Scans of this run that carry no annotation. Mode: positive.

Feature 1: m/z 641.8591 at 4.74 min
633.3521 / 100
413.2398 / 75
633.8514 / 66
641.8651 / 30
634.3512 / 29
227.1389 / 25
379.2455 / 25
553.3342 / 20
298.1764 / 17
611.3578 / 17
229.1544 / 15
414.2424 / 13
611.8580 / 13
314.1716 / 9
639.2800 / 9
634.8538 / 9
379.7461 / 9
594.3248 / 8
554.3342 / 8
211.1440 / 8
325.1862 / 7
133.0604 / 7

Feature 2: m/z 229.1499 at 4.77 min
105.0693 / 100
99.0066 / 48
103.0528 / 42
183.0950 / 25
120.0805 / 25
116.0341 / 21
115.0531 / 21
200.0848 / 19
173.0704 / 18
99.0953 / 17
105.0442 / 17
110.0696 / 16
183.0533 / 16
199.1094 / 14
227.0633 / 14
96.0430 / 14
121.0410 / 14
125.0729 / 14
129.0697 / 14
132.1047 / 13
121.0816 / 12
100.9278 / 11

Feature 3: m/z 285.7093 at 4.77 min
110.0701 / 100
116.0698 / 51
130.0645 / 42
223.1552 / 34
251.1501 / 23
178.1348 / 12
221.0929 / 8
224.1580 / 6
120.0812 / 6
130.0853 / 6
284.1397 / 6
111.0720 / 6
211.1430 / 5
131.0679 / 4
132.0811 / 4
138.0656 / 4
179.1362 / 4
285.7125 / 3
230.0950 / 3
170.0611 / 3
117.0721 / 3
129.1040 / 3

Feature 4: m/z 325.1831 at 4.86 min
114.0904 / 100
142.0859 / 31
171.1490 / 20
115.0937 / 17
185.1645 / 8
230.1974 / 8
120.0803 / 8
245.1281 / 8
213.1635 / 7
143.0892 / 7
116.0696 / 5
150.1292 / 5
199.1436 / 4
98.0585 / 3
200.1403 / 3
312.2284 / 3
154.0729 / 3
202.1910 / 3
103.1217 / 3
100.0744 / 3
172.1516 / 3
203.1944 / 3

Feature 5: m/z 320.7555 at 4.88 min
114.0904 / 100
142.0856 / 98
213.1596 / 48
202.1911 / 34
185.1647 / 22
320.7595 / 20
315.2754 / 15
103.1218 / 12
196.1333 / 9
143.0890 / 8
115.0938 / 7
214.1626 / 6
150.1292 / 6
227.1751 / 6
220.1676 / 4
203.1945 / 4
186.1679 / 3
100.0745 / 2
316.2783 / 2

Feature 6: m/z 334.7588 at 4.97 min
114.0905 / 100
142.0858 / 84
213.1606 / 48
326.2452 / 46
185.1648 / 42
230.1977 / 17
334.7631 / 17
327.2481 / 8
143.0890 / 6
214.1637 / 6
115.0939 / 6
100.0747 / 5
131.1286 / 5
186.1680 / 4
188.1755 / 2
196.1336 / 2
227.1749 / 2

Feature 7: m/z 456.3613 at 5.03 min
360.1921 / 100
263.1391 / 96
169.1337 / 65
197.1283 / 59
361.1955 / 18
98.0591 / 18
126.0540 / 14
264.1422 / 13
229.1546 / 10
116.0695 / 7
120.0792 / 6
195.1130 / 5
198.1330 / 5
170.1369 / 4
141.1381 / 4
217.1335 / 3
167.1178 / 3
129.1024 / 2
201.1221 / 2
136.0749 / 2
110.0700 / 2
166.0865 / 2

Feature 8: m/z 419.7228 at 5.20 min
230.1136 / 100
337.2240 / 24
365.2180 / 21
217.1343 / 18
155.0812 / 16
183.1492 / 15
213.0870 / 12
245.1288 / 9
231.1159 / 9
399.2015 / 9
252.1340 / 8
133.0601 / 6
338.2265 / 5
366.2209 / 5
116.0694 / 4
149.0220 / 4
120.0805 / 3
127.0860 / 3
240.1707 / 3
246.1326 / 3
211.1443 / 2
174.0549 / 2

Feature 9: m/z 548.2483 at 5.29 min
326.2072 / 100
229.1544 / 41
200.1392 / 16
228.1344 / 6
247.1110 / 4
155.1174 / 3
126.0542 / 3
325.1872 / 3
195.1121 / 3
155.0808 / 2

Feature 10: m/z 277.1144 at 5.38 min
192.0932 / 100
220.0882 / 86
175.0503 / 56
120.0799 / 56
191.0856 / 53
231.1132 / 48
203.0861 / 31
189.0666 / 28
277.1184 / 26
202.0795 / 26
162.0550 / 19
103.0530 / 19
132.0103 / 15
201.1225 / 14
143.0613 / 13
130.0640 / 12
204.0923 / 12
171.1487 / 11
205.1001 / 11
166.0844 / 10
197.1290 / 10
155.1166 / 10

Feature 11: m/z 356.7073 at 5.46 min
342.0544 / 100
239.0275 / 68
241.0429 / 44
160.0213 / 30
267.0224 / 29
314.0596 / 17
296.0488 / 15
343.0574 / 12
229.1551 / 9
240.0312 / 9
208.0640 / 8
170.0604 / 8
242.0460 / 6
285.0332 / 6
213.0480 / 6
116.0703 / 4
240.1448 / 4
268.0255 / 3
257.0377 / 3
172.0213 / 3
315.0630 / 3
268.0532 / 3

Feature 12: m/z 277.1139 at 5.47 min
220.0876 / 100
192.0931 / 86
191.0851 / 56
175.0495 / 38
130.0852 / 38
120.0802 / 36
231.1126 / 31
147.1125 / 29
189.0657 / 27
129.1017 / 23
202.0780 / 22
277.1180 / 13
203.0855 / 13
205.1008 / 12
193.0970 / 11
204.0935 / 11
185.1641 / 10
121.0832 / 10
163.0496 / 10
103.0542 / 8
162.0510 / 8
143.0591 / 8

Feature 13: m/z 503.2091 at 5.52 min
229.0971 / 100
184.0756 / 48
183.0915 / 12
230.1015 / 12
130.0643 / 9
188.0703 / 7
185.0791 / 5
503.2129 / 5
283.1445 / 4
328.1659 / 3
257.0920 / 3
159.0919 / 3
116.0693 / 2

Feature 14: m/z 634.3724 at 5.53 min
625.8641 / 100
244.1291 / 83
626.3655 / 71
634.3788 / 33
626.8679 / 25
298.1754 / 23
360.1918 / 23
227.1393 / 21
603.8701 / 18
609.3394 / 17
361.1964 / 16
245.1316 / 15
229.1541 / 12
147.0759 / 12
326.2067 / 12
365.2191 / 10
604.3709 / 10
337.2230 / 8
312.1929 / 8
627.3692 / 8
604.8703 / 7
263.1397 / 7

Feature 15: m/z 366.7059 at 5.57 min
116.0699 / 100
229.1544 / 18
267.1075 / 15
120.0802 / 14
163.1006 / 11
114.0900 / 11
261.1351 / 11
233.1386 / 10
326.2428 / 10
117.0708 / 9
130.0491 / 9
226.1540 / 9
301.1888 / 9
120.0552 / 9
185.1664 / 8
136.0760 / 8
159.0896 / 7
111.0543 / 7
110.0688 / 7
217.1323 / 7
256.1371 / 7
240.1018 / 6

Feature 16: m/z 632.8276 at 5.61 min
244.1294 / 100
360.1923 / 32
609.3402 / 17
229.1555 / 15
245.1312 / 12
337.2229 / 11
147.0761 / 10
361.1945 / 9
365.2189 / 9
326.2083 / 8
263.1407 / 6
610.3450 / 5
530.2960 / 5
155.0805 / 4
357.2138 / 4
217.1350 / 4
629.3622 / 3
227.1024 / 3
632.8301 / 3
183.1482 / 3
116.0701 / 3
252.1332 / 3

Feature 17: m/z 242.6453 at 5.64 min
120.0799 / 100
98.0587 / 45
154.0735 / 31
103.0519 / 28
126.0531 / 25
153.0661 / 24
239.1996 / 23
123.0726 / 21
121.0833 / 19
123.0043 / 19
199.1256 / 18
152.1183 / 18
100.0374 / 17
205.0841 / 17
120.0430 / 15
198.0574 / 15
106.0287 / 14
110.0782 / 14
154.0533 / 13
220.1076 / 13
160.0476 / 13
180.1141 / 13

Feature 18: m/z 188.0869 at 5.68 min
100.0746 / 100
128.0697 / 91
110.0591 / 78
111.0436 / 34
129.0742 / 14
101.0775 / 14
144.1127 / 12
98.0578 / 12
146.0809 / 10
111.0602 / 9
120.0800 / 6
128.9357 / 6
125.9690 / 6
102.0536 / 5
144.0474 / 5
112.0649 / 4
160.0767 / 4
170.0830 / 4
138.1113 / 4
152.0701 / 3
153.8931 / 3
112.0461 / 3

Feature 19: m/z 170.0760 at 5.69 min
100.0749 / 100
111.0428 / 82
110.0588 / 66
128.0699 / 59
128.0486 / 18
117.0550 / 15
98.0579 / 13
108.9831 / 11
121.0757 / 9
126.0545 / 9
104.0484 / 8
111.0630 / 8
132.0455 / 8
101.0767 / 7
150.0538 / 7
118.0586 / 6
109.0163 / 6
129.0418 / 5
134.9188 / 5
152.0708 / 5
120.0789 / 5
153.0976 / 5

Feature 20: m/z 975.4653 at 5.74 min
326.2080 / 100
975.4673 / 79
650.2772 / 66
134.0710 / 37
509.2006 / 34
600.3506 / 31
247.1552 / 31
425.1924 / 30
622.2822 / 30
275.1506 / 29
211.1443 / 29
206.0924 / 28
229.1553 / 28
860.4094 / 23
651.2805 / 19
183.1485 / 16
374.1823 / 15
485.2878 / 14
327.2101 / 14
439.2926 / 13
116.0699 / 12
362.1455 / 12

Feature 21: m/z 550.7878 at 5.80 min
230.1136 / 100
365.2190 / 13
235.1437 / 12
337.2241 / 10
326.2071 / 10
231.1167 / 10
136.0746 / 9
263.1391 / 7
419.7269 / 7
213.0873 / 7
183.1502 / 7
217.1333 / 6
229.1551 / 6
211.1432 / 6
245.1273 / 5
360.1920 / 5
252.1336 / 4
155.0804 / 4
507.2592 / 3
439.2915 / 3
420.2291 / 3
327.2099 / 3

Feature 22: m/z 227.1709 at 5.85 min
125.0689 / 100
140.9940 / 39
114.0901 / 36
181.0968 / 27
129.0571 / 26
134.9552 / 26
139.0490 / 26
202.0766 / 26
103.9741 / 25
119.0009 / 25
152.1223 / 25
154.0728 / 24
105.0421 / 23
182.0940 / 23
208.0494 / 23
118.9211 / 22
154.1577 / 22
128.1480 / 21
147.0923 / 20
212.0526 / 20
159.9450 / 20
110.0792 / 19

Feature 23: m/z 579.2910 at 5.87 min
229.1546 / 100
326.2081 / 21
570.7838 / 18
230.1579 / 16
579.2945 / 14
440.2499 / 10
571.2849 / 9
116.0698 / 6
212.1026 / 6
435.2938 / 6
183.1490 / 6
309.1451 / 5
141.1020 / 5
169.0974 / 4
120.0794 / 4
577.2974 / 4
534.2223 / 4
327.2122 / 3
167.0811 / 3
230.1139 / 3
441.2503 / 3
423.2237 / 3

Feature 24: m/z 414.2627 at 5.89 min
414.2667 / 100
321.2269 / 25
159.0917 / 9
188.0701 / 7
116.0700 / 6
205.0974 / 5
321.7301 / 4
211.1079 / 4
229.1544 / 3
265.1881 / 2
129.1014 / 2
149.0237 / 2
130.0638 / 2
224.1412 / 2
253.1660 / 2
272.1917 / 2
322.2277 / 2
396.1516 / 1
120.0800 / 1
271.1299 / 1
102.0904 / 1
255.1832 / 1

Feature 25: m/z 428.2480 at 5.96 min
263.1390 / 100
397.2444 / 64
298.1761 / 62
360.1919 / 58
297.1869 / 54
425.1920 / 31
199.1074 / 28
296.1971 / 28
197.1285 / 28
250.1435 / 26
297.6885 / 17
361.1952 / 16
169.1335 / 15
171.1126 / 15
264.1420 / 14
232.1334 / 14
369.2506 / 13
395.2662 / 13
426.1942 / 12
398.2473 / 12
299.1789 / 10
280.1651 / 9

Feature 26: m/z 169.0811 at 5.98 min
126.0299 / 100
120.0807 / 29
103.0533 / 26
105.0688 / 26
127.0372 / 15
104.0558 / 11
111.0062 / 11
133.0637 / 9
167.0818 / 9
109.0636 / 8
95.0849 / 7
151.0716 / 7
98.0347 / 7
99.0408 / 7
108.0667 / 7
108.0151 / 7
123.0900 / 6
109.0266 / 6
122.0804 / 5
102.0140 / 5
102.9708 / 5
115.0527 / 5

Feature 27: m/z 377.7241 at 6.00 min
296.1961 / 100
197.1281 / 82
263.1387 / 58
169.1335 / 45
116.0700 / 21
360.1913 / 21
198.1319 / 19
297.1993 / 17
367.2693 / 16
184.1394 / 16
170.0610 / 10
247.1640 / 9
264.1429 / 9
294.1815 / 8
120.0803 / 8
195.1109 / 8
126.0538 / 8
295.1885 / 8
274.0358 / 7
110.0696 / 7
229.1567 / 7
361.1962 / 6

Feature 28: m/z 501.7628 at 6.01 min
116.0697 / 100
457.1752 / 58
229.1542 / 27
310.1075 / 22
134.0706 / 20
430.1654 / 20
247.1555 / 19
184.0768 / 18
105.0327 / 16
147.0768 / 15
487.1838 / 14
102.0518 / 14
458.1789 / 13
110.0700 / 13
198.1474 / 13
130.0486 / 11
215.1429 / 11
486.1516 / 11
120.0808 / 11
111.0436 / 10
412.1539 / 10
413.1548 / 10

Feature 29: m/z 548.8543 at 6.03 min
229.1540 / 100
548.8575 / 91
116.0700 / 50
326.2082 / 36
211.1440 / 24
147.1111 / 19
244.1299 / 16
352.1683 / 16
285.1201 / 15
388.2527 / 14
275.1720 / 13
213.1589 / 13
110.0706 / 12
258.1452 / 12
136.0736 / 11
324.2289 / 11
120.0800 / 11
492.3187 / 10
398.2382 / 10
129.1022 / 10
133.0612 / 10
546.2348 / 10

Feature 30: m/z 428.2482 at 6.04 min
263.1390 / 100
297.1870 / 75
360.1918 / 62
397.2448 / 56
298.1767 / 54
296.1967 / 25
297.6885 / 25
199.1075 / 24
197.1289 / 21
425.1914 / 20
264.1431 / 16
250.1442 / 16
345.7138 / 15
395.2658 / 14
369.2494 / 14
398.2479 / 13
361.1957 / 12
169.1342 / 12
428.2520 / 11
171.1127 / 9
116.0695 / 9
232.1337 / 9

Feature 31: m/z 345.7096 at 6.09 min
120.0794 / 100
184.0742 / 79
116.0698 / 79
183.0589 / 70
342.1476 / 66
342.1635 / 53
229.1519 / 49
343.1674 / 44
326.1237 / 40
296.1663 / 39
215.0786 / 38
344.1020 / 35
245.1521 / 34
185.0781 / 30
231.1138 / 29
325.1190 / 28
158.0847 / 27
268.1337 / 27
328.1170 / 27
192.0807 / 26
199.0848 / 25
123.0449 / 25

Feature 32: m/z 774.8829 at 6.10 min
244.1289 / 100
774.8903 / 88
360.1919 / 60
326.2086 / 49
217.1336 / 40
644.3274 / 38
521.7678 / 36
643.8223 / 36
421.2754 / 31
229.1541 / 31
245.1300 / 30
136.0744 / 26
235.1448 / 26
116.0694 / 24
263.1397 / 21
772.4171 / 20
203.1024 / 18
421.7726 / 17
230.1586 / 17
327.2068 / 15
644.8262 / 14
361.1949 / 13

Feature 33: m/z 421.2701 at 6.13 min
421.2745 / 100
328.2346 / 16
328.7369 / 6
149.0233 / 4
188.0712 / 3
159.0918 / 2
272.1937 / 2
255.1818 / 2
250.1436 / 1
205.0968 / 1
126.1019 / 1
329.2382 / 1
238.1555 / 1
129.1019 / 1
229.1541 / 1
102.0904 / 1
253.1662 / 1
275.7077 / 1
263.1865 / 1
210.1592 / 1
340.2702 / 1
385.2930 / 1

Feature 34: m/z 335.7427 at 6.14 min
171.1492 / 100
260.1967 / 80
147.1123 / 79
185.1647 / 74
213.1597 / 60
130.0856 / 41
199.1439 / 36
129.1016 / 34
261.2007 / 12
312.2271 / 12
242.1866 / 10
216.0114 / 10
130.0638 / 9
172.1522 / 9
148.1163 / 8
259.1445 / 8
214.1627 / 7
190.0316 / 7
186.1680 / 6
335.7474 / 5
273.0320 / 4
200.1470 / 3

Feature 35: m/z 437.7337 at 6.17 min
116.0695 / 100
250.1438 / 48
232.1331 / 21
408.1869 / 19
134.0717 / 10
215.1065 / 10
407.1820 / 9
422.1823 / 8
421.1965 / 8
275.1498 / 7
251.1471 / 7
117.0738 / 6
247.1562 / 6
230.1132 / 5
233.1155 / 4
409.1904 / 4
233.1373 / 4
234.1227 / 3
229.1522 / 3
390.1555 / 3
102.0537 / 3
206.1272 / 3

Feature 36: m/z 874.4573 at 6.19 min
549.2670 / 100
874.4616 / 82
408.1878 / 80
134.0705 / 51
211.1437 / 51
275.1504 / 47
600.3492 / 40
521.2725 / 37
326.2078 / 35
247.1551 / 34
550.2684 / 29
759.4022 / 26
485.2837 / 24
183.1494 / 23
244.1266 / 19
234.1230 / 19
229.1537 / 18
760.4007 / 16
402.2160 / 15
261.1337 / 15
486.2914 / 14
360.1929 / 14

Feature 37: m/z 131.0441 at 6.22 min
103.0532 / 100
105.0437 / 30
95.0469 / 14
102.0456 / 12
131.0455 / 9
104.0567 / 9
100.0015 / 5
106.0482 / 5
127.9434 / 3
116.9683 / 3

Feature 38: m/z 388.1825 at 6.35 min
184.0760 / 100
229.0977 / 55
130.0644 / 39
136.9735 / 22
185.0793 / 19
183.0917 / 18
156.0797 / 11
188.0710 / 11
146.0579 / 7
149.0225 / 7
230.0998 / 6
116.0682 / 5
214.9906 / 5
194.0608 / 5
230.9600 / 4
240.0678 / 4
185.1068 / 4
155.1168 / 3
168.0813 / 3
325.1557 / 3
132.0800 / 3
120.0802 / 3

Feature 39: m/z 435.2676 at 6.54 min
413.2770 / 100
413.7782 / 47
320.2368 / 16
414.2785 / 10
320.7389 / 6
188.0709 / 4
159.0918 / 3
435.2707 / 3
383.7528 / 3
290.7129 / 3
414.7819 / 3
264.1968 / 2

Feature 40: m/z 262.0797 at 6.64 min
160.0635 / 100
215.1191 / 69
159.0551 / 35
132.0671 / 33
233.1260 / 23
161.0690 / 22
131.0586 / 22
130.0639 / 20
187.1236 / 18
117.0577 / 13
147.0428 / 12
191.0868 / 11
137.0594 / 10
197.1050 / 10
220.0888 / 10
160.0901 / 9
134.9548 / 9
143.0349 / 9
105.0443 / 9
232.0871 / 9
133.0717 / 8
201.0923 / 8

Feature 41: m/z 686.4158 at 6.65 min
686.4226 / 100
388.2556 / 58
233.1653 / 34
120.0802 / 26
275.1702 / 23
556.3461 / 22
556.8471 / 17
261.1589 / 16
101.0705 / 11
147.1130 / 11
389.2184 / 10
547.3428 / 9
242.1483 / 9
389.2587 / 8
396.1870 / 8
495.2545 / 8
547.8434 / 8
229.1551 / 7
487.3232 / 7
230.1129 / 7
600.4088 / 6
257.1606 / 6

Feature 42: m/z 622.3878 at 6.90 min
622.3951 / 100
229.1548 / 48
120.0795 / 27
388.2543 / 24
233.1653 / 23
326.2068 / 19
116.0697 / 15
492.3141 / 14
283.1277 / 12
492.8172 / 12
261.1578 / 11
213.1215 / 10
147.1134 / 9
327.2055 / 9
275.1707 / 9
284.1281 / 9
548.8658 / 9
360.1932 / 8
130.0852 / 8
493.3219 / 7
186.0866 / 7
229.1858 / 7

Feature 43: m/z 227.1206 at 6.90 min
144.0436 / 100
125.0706 / 24
181.0993 / 18
116.0486 / 15
199.1227 / 15
202.0758 / 14
203.0836 / 12
111.0784 / 11
128.9405 / 11
198.0430 / 11
103.0275 / 9
153.1025 / 9
149.9835 / 9
141.9490 / 9
182.0728 / 9
95.0589 / 8
119.0564 / 8
145.0661 / 8
220.0885 / 8
134.9691 / 8
108.0803 / 8
167.1445 / 8

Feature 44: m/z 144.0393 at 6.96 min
116.0482 / 100
103.0534 / 27
142.0668 / 23
120.0791 / 16
118.0642 / 16
95.0584 / 14
102.0114 / 14
117.0488 / 13
133.9197 / 10
134.9236 / 10
120.9079 / 8
131.0489 / 8
124.0424 / 5

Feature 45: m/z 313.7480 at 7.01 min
133.0602 / 100
116.0334 / 32
149.1320 / 32
107.0845 / 17
97.0638 / 13
167.1429 / 12
111.0792 / 10
99.0067 / 9
97.0999 / 9
109.1002 / 9
95.0840 / 9
282.1707 / 9
121.1005 / 8
184.1688 / 8
98.0224 / 6
125.1312 / 4
125.0952 / 4
150.1353 / 3
134.0623 / 2
114.0902 / 2
254.1755 / 2
128.1072 / 2

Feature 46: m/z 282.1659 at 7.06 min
220.0880 / 100
192.0927 / 83
191.0855 / 53
203.0846 / 20
202.0770 / 20
221.0915 / 16
193.0967 / 14
205.1007 / 13
219.0806 / 12
204.0919 / 10
105.0326 / 10
115.0539 / 8
142.0404 / 7
235.1123 / 6
231.0807 / 4
121.1008 / 4
120.0805 / 4
96.0794 / 3
107.0857 / 3
127.0555 / 3
178.0795 / 3
111.0809 / 3

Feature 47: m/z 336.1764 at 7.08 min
155.0424 / 100
322.1626 / 42
169.0285 / 21
171.0081 / 16
225.1461 / 13
138.0145 / 13
95.0477 / 10
127.0168 / 10
97.9895 / 9
321.1768 / 9
293.1546 / 9
323.1669 / 9
189.0163 / 8
109.0356 / 8
109.9901 / 6
120.0797 / 6
147.1134 / 6
114.0898 / 6
145.0273 / 6
250.1783 / 6
197.9736 / 5
129.1007 / 5

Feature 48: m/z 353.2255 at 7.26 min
353.2299 / 100
95.0484 / 53
136.9728 / 22
151.0051 / 12
198.1470 / 11
105.0694 / 10
189.1324 / 10
166.9918 / 9
226.0063 / 9
232.1330 / 9
111.1225 / 8
123.0080 / 8
220.0920 / 8
267.2384 / 8
127.0862 / 8
131.0499 / 8
248.1228 / 8
249.0870 / 8
138.1458 / 8
209.1074 / 8
242.2970 / 8
147.0723 / 8

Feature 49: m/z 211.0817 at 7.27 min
169.0759 / 100
193.0754 / 74
167.0596 / 42
115.0530 / 33
168.0674 / 20
140.0487 / 19
98.0594 / 19
170.0792 / 15
192.0693 / 13
194.0803 / 10
166.0651 / 10
154.0721 / 7
142.0665 / 6
114.0896 / 6
139.0530 / 5
138.1270 / 5
183.1490 / 5
185.0723 / 4
137.0676 / 4
116.0546 / 3
95.0843 / 3
141.0569 / 3

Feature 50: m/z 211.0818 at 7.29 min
169.0762 / 100
193.0758 / 69
115.0533 / 25
140.0492 / 18
167.0612 / 17
170.0790 / 14
98.0596 / 12
192.0674 / 11
168.0681 / 11
194.0783 / 10
166.0661 / 7
142.0649 / 7
114.0906 / 7
116.0566 / 6
154.0732 / 5
138.1307 / 3
139.0526 / 3
183.1482 / 3
141.0535 / 2
137.0703 / 2
155.1544 / 2
195.0850 / 2

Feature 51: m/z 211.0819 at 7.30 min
169.0761 / 100
193.0758 / 78
115.0533 / 35
167.0601 / 28
140.0490 / 21
168.0674 / 14
192.0673 / 11
194.0791 / 11
170.0794 / 10
98.0592 / 9
142.0638 / 8
166.0651 / 7
139.0542 / 4
114.0908 / 4
183.1485 / 4
185.0692 / 3
138.1272 / 3
141.0525 / 3
195.0835 / 2
154.0700 / 2
109.0753 / 2

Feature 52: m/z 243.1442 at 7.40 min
201.1023 / 100
123.0543 / 44
200.0941 / 37
95.0589 / 26
202.1050 / 15
199.0850 / 13
130.0644 / 7
120.0800 / 7
115.0529 / 6
98.0588 / 6
173.1076 / 4
187.0862 / 4
156.0794 / 3
144.0802 / 3
154.0735 / 3
124.0588 / 3
132.0794 / 3
117.0577 / 2
166.9950 / 2

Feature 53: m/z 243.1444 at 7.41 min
201.1022 / 100
123.0547 / 34
200.0939 / 33
95.0591 / 18
199.0858 / 10
202.1061 / 10
187.0864 / 5
130.0651 / 5
120.0810 / 5
156.0800 / 4
103.0534 / 4
115.0532 / 4
173.1070 / 3
154.0744 / 2
98.0589 / 2

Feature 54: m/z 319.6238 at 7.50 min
160.0395 / 100
162.9739 / 39
144.0431 / 31
130.0841 / 26
163.9854 / 26
180.9834 / 26
95.0843 / 24
187.0856 / 23
246.0735 / 19
125.0245 / 19
120.0795 / 18
131.0497 / 18
161.0431 / 18
215.1038 / 18
232.1356 / 18
128.0677 / 17
148.9585 / 17
140.0563 / 17
155.0563 / 17
104.9940 / 16
153.0674 / 16
276.0514 / 16

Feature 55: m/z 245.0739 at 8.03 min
120.0807 / 100
154.0744 / 39
105.0691 / 26
98.0585 / 25
109.1025 / 22
95.0875 / 22
155.0749 / 22
144.0784 / 19
148.9597 / 16
168.9208 / 16
117.0681 / 16
123.0039 / 15
153.8906 / 15
155.8911 / 15
116.0488 / 14
141.0533 / 14
123.0566 / 13
180.0842 / 13
226.1227 / 12
186.9292 / 12
103.0522 / 12
145.0749 / 12

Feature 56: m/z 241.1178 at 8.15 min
212.0830 / 100
165.0699 / 60
107.0482 / 55
211.0752 / 51
135.0433 / 50
213.0907 / 46
167.0847 / 31
163.0753 / 26
177.0711 / 25
152.0621 / 24
183.0803 / 23
197.0596 / 23
135.0793 / 23
105.0692 / 22
103.0526 / 22
194.0722 / 21
166.0768 / 20
195.0788 / 19
141.0695 / 18
120.0792 / 18
115.0538 / 16
137.0585 / 14

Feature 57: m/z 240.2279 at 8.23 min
240.2304 / 100
211.0743 / 92
212.0830 / 67
107.0470 / 61
154.0745 / 58
167.0872 / 41
105.0689 / 30
123.1158 / 30
183.0775 / 28
120.0816 / 27
165.0692 / 25
176.0609 / 23
131.0849 / 22
135.0430 / 22
135.0800 / 21
166.0830 / 21
195.0828 / 20
162.9743 / 20
103.0523 / 19
191.0902 / 19
152.0621 / 19
170.9476 / 19

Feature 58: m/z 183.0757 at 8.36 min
153.0693 / 100
115.0529 / 75
165.0703 / 65
128.0609 / 56
155.0846 / 56
152.0617 / 34
129.0670 / 28
154.0761 / 21
127.0531 / 21
141.0704 / 19
155.0609 / 17
97.9674 / 16
181.0650 / 15
139.0537 / 13
166.0745 / 12
116.0595 / 10
156.0650 / 9
118.9670 / 9
126.0453 / 9
151.0541 / 7
130.0730 / 7
125.0938 / 6

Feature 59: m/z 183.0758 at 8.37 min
115.0531 / 100
153.0688 / 86
128.0603 / 71
155.0839 / 70
129.0683 / 56
165.0704 / 45
154.0771 / 34
155.0610 / 31
152.0598 / 26
127.0531 / 18
141.0679 / 16
118.9407 / 16
97.9671 / 15
181.0629 / 14
116.0582 / 11
166.0729 / 11
130.0714 / 9
156.0878 / 9
142.0744 / 9
100.9304 / 9
101.0039 / 8
164.0641 / 8

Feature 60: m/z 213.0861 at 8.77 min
107.0479 / 100
165.0698 / 65
152.0613 / 51
167.0849 / 31
135.0435 / 28
103.0529 / 28
98.0588 / 18
115.0537 / 16
128.0612 / 15
166.0766 / 15
177.0706 / 11
153.0658 / 11
176.0630 / 11
114.0899 / 10
129.0684 / 10
121.0266 / 10
141.0708 / 10
151.0527 / 9
108.0523 / 8
194.0725 / 8
109.0270 / 7
105.0434 / 6

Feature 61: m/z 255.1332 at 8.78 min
213.0907 / 100
135.0434 / 88
107.0481 / 80
152.0615 / 40
167.0853 / 37
165.0700 / 32
195.0803 / 23
177.0698 / 21
103.0533 / 18
214.0942 / 15
166.0767 / 14
123.0433 / 10
176.0623 / 9
121.0279 / 8
136.0468 / 7
153.0662 / 6
109.0276 / 6
141.0692 / 6
129.0690 / 5
128.0616 / 5
117.0328 / 5
194.0726 / 5

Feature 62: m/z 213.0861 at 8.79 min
107.0482 / 100
165.0701 / 66
152.0612 / 60
135.0433 / 36
103.0533 / 30
166.0764 / 21
167.0855 / 19
176.0625 / 17
177.0687 / 17
128.0612 / 15
141.0700 / 12
115.0543 / 11
151.0546 / 10
121.0284 / 10
194.0729 / 9
109.0267 / 9
153.0654 / 8
104.0603 / 8
108.0519 / 8
129.0685 / 7
105.0436 / 6
179.0606 / 6

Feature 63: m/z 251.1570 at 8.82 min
213.0909 / 100
135.0435 / 89
107.0481 / 83
152.0614 / 40
167.0855 / 36
165.0698 / 34
195.0803 / 23
177.0698 / 21
103.0532 / 17
166.0770 / 14
123.0433 / 10
176.0618 / 9
121.0279 / 8
214.0943 / 6
141.0690 / 6
109.0275 / 5
129.0688 / 5
128.0613 / 5
117.0325 / 5
212.0832 / 5
194.0725 / 5
151.0539 / 4

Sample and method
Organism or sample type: Photorhabdus or Xenorhabdus
MS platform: impact
Preparation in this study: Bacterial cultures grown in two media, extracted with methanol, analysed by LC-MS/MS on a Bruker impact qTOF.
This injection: extract: methanol; material: bacterial culture extract; method: Bruker impact qTOF LC-MS/MS
Data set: PhotoXeno Thai screen
